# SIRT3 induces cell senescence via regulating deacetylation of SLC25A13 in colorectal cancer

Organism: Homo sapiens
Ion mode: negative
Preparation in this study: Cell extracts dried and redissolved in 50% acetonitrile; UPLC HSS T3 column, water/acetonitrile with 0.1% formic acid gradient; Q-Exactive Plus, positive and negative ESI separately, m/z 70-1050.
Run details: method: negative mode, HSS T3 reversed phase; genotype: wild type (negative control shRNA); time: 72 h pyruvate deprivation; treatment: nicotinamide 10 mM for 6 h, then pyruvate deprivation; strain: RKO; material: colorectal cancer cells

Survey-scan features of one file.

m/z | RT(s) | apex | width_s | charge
971.813 | 45 | 5.9e5 | 3 | -
979.803 | 45 | 5.6e5 | 3 | -
88.095 | 45 | 5.1e5 | 3 | -
688.995 | 45 | 3.8e5 | 4 | -
558.884 | 45 | 3.5e5 | 3 | -
95.650 | 45 | 3.3e5 | 3 | -
692.380 | 45 | 2.6e5 | 4 | -
96.836 | 46 | 2.0e6 | 7 | -
104.952 | 47 | 1.8e6 | 4 | -
240.927 | 48 | 1.4e6 | 5 | -
398.787 | 49 | 1.7e6 | 4 | -
530.650 | 49 | 1.6e6 | 5 | -
480.723 | 49 | 1.2e6 | 3 | -
366.759 | 49 | 8.8e5 | 4 | -
368.756 | 49 | 8.5e5 | 7 | -
92.955 | 49 | 7.9e5 | 6 | -
296.800 | 49 | 2.0e6 | 3 | -
472.761 | 49 | 1.9e6 | 3 | -
478.707 | 49 | 1.8e6 | 3 | -
420.748 | 49 | 1.7e6 | 3 | -
362.790 | 49 | 1.7e6 | 3 | -
582.644 | 49 | 1.6e6 | 3 | -
418.772 | 49 | 1.6e6 | 3 | -
410.719 | 49 | 1.6e6 | 3 | -
470.764 | 49 | 1.5e6 | 3 | -
234.847 | 49 | 1.5e6 | 4 | -
466.727 | 49 | 1.5e6 | 4 | -
412.717 | 49 | 1.3e6 | 4 | -
524.685 | 49 | 1.3e6 | 4 | -
536.686 | 49 | 1.3e6 | 4 | -
408.721 | 49 | 1.2e6 | 3 | -
236.844 | 49 | 1.2e6 | 4 | -
526.636 | 49 | 1.2e6 | 3 | -
528.633 | 49 | 1.2e6 | 3 | -
414.734 | 49 | 1.1e6 | 5 | -
426.713 | 49 | 1.0e6 | 7 | -
628.576 | 49 | 1.0e6 | 3 | -
118.929 | 49 | 9.6e5 | 3 | -
381.737 | 49 | 9.0e5 | 3 | -
642.575 | 49 | 8.3e5 | 4 | -
594.645 | 49 | 8.2e5 | 3 | -
310.797 | 49 | 6.1e5 | 6 | -
161.992 | 50 | 1.9e6 | 5 | -
468.677 | 50 | 1.8e6 | 3 | -
514.657 | 50 | 1.8e6 | 3 | -
350.763 | 50 | 1.8e6 | 4 | -
398.739 | 50 | 1.6e6 | 3 | -
470.675 | 50 | 1.4e6 | 3 | -
380.739 | 50 | 1.4e6 | 3 | -
508.667 | 50 | 1.4e6 | 6 | -
566.624 | 50 | 1.1e6 | 3 | -
396.790 | 50 | 1.1e6 | 4 | -
164.908 | 50 | 9.3e5 | 5 | -
378.742 | 50 | 8.5e5 | 5 | -
532.647 | 50 | 6.8e5 | 4 | -
582.619 | 50 | 5.7e5 | 4 | -
308.800 | 50 | 5.6e5 | 5 | -
590.606 | 50 | 5.6e5 | 4 | -
453.782 | 50 | 5.0e5 | 4 | -
482.676 | 50 | 4.4e5 | 4 | -
578.560 | 51 | 2.1e6 | 4 | -
344.729 | 51 | 2.0e6 | 5 | -
574.566 | 51 | 2.0e6 | 3 | -
794.420 | 51 | 1.9e6 | 4 | -
440.678 | 51 | 1.9e6 | 4 | -
466.702 | 51 | 1.8e6 | 6 | -
792.422 | 51 | 1.7e6 | 3 | -
516.608 | 51 | 1.6e6 | 3 | -
398.727 | 51 | 1.6e6 | 4 | -
226.815 | 51 | 1.6e6 | 6 | -
812.392 | 51 | 1.5e6 | 3 | -
584.615 | 51 | 1.5e6 | 5 | -
810.394 | 51 | 1.5e6 | 4 | -
462.643 | 51 | 1.5e6 | 3 | -
214.835 | 51 | 1.4e6 | 6 | -
288.768 | 51 | 1.4e6 | 5 | -
472.692 | 51 | 1.4e6 | 5 | -
580.557 | 51 | 1.4e6 | 4 | -
556.594 | 51 | 1.4e6 | 3 | -
340.735 | 51 | 1.3e6 | 5 | -
439.719 | 51 | 1.2e6 | 4 | -
224.818 | 51 | 1.2e6 | 5 | -
397.728 | 51 | 1.2e6 | 4 | -
486.667 | 51 | 1.2e6 | 4 | -
808.396 | 51 | 1.2e6 | 3 | -
602.585 | 51 | 1.1e6 | 4 | -
484.671 | 51 | 1.1e6 | 5 | -
660.545 | 51 | 1.1e6 | 4 | -
520.649 | 51 | 9.9e5 | 4 | -
228.812 | 51 | 9.7e5 | 5 | -
588.610 | 51 | 9.7e5 | 4 | -
373.842 | 51 | 9.5e5 | 5 | -
257.925 | 51 | 8.7e5 | 8 | -
542.630 | 51 | 8.3e5 | 4 | -
396.730 | 51 | 8.2e5 | 3 | -
515.642 | 51 | 8.2e5 | 3 | -
94.926 | 51 | 8.1e5 | 8 | -
522.646 | 51 | 8.0e5 | 4 | -
427.706 | 51 | 8.0e5 | 4 | -
156.876 | 51 | 7.9e5 | 8 | -
